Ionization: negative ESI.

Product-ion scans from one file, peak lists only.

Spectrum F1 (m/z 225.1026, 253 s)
msms = [(210.079, 100), (209.071, 57), (197.035, 12), (195.055, 49), (182.084, 3), (182.048, 14)]

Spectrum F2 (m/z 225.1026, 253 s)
msms = [(225.103, 38), (210.079, 100)]

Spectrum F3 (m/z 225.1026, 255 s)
msms = [(225.103, 38), (210.079, 100)]

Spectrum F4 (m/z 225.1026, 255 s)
msms = [(210.102, 3), (210.079, 100), (209.071, 55), (197.035, 11), (195.055, 51), (182.048, 13)]

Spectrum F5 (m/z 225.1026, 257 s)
msms = [(210.079, 100), (209.071, 64), (197.034, 15), (195.055, 52), (182.084, 4), (182.048, 12)]

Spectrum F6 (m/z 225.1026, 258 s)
msms = [(225.103, 40), (210.079, 100)]

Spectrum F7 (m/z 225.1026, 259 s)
msms = [(210.079, 100), (209.071, 54), (197.035, 10), (195.055, 50), (182.084, 2), (182.047, 15)]

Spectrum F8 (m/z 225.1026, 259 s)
msms = [(225.103, 41), (210.079, 100)]

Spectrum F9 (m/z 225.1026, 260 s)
msms = [(225.103, 7), (210.079, 100), (209.072, 4), (195.056, 3)]

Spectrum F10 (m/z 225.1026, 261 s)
msms = [(210.102, 3), (210.079, 100), (209.071, 60), (197.035, 13), (195.055, 52), (195.035, 2), (182.048, 14)]

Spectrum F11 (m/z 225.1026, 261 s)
msms = [(225.102, 7), (210.079, 100), (209.072, 3), (195.056, 3)]

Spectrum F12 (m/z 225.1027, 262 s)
msms = [(225.103, 38), (210.079, 100)]

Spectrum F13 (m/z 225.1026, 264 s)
msms = [(225.103, 39), (218.929, 3), (210.079, 100), (181.159, 3)]

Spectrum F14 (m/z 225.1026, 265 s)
msms = [(225.103, 39), (210.079, 100), (70.062, 2), (54.932, 2)]

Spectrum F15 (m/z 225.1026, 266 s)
msms = [(210.079, 100), (209.072, 60), (197.035, 16), (195.055, 47), (182.047, 10)]

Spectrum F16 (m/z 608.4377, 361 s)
msms = [(206.784, 9), (89.095, 9), (71.012, 47), (59.013, 100), (53.959, 9)]

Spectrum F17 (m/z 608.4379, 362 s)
msms = [(551.738, 97), (551.168, 100), (527.998, 98), (189.157, 98)]

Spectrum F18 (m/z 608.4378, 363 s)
msms = [(574.746, 98), (449.198, 100), (102.140, 92), (51.909, 88)]

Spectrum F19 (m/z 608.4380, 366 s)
msms = [(414.165, 69), (238.240, 65), (220.743, 100), (90.895, 65), (81.997, 56), (65.004, 62)]

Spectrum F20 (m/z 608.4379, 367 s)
msms = [(416.096, 96), (367.323, 100), (355.673, 93), (319.385, 91), (220.745, 90)]

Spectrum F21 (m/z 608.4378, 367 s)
msms = [(280.749, 98), (222.599, 91), (213.625, 88), (180.969, 91), (106.228, 91), (103.331, 100), (97.010, 78), (70.115, 83), (63.208, 90)]

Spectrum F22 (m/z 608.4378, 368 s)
msms = [(471.660, 84), (275.476, 93), (224.944, 88), (220.753, 100), (190.765, 85), (114.287, 85), (91.641, 81), (86.436, 92), (68.328, 77)]
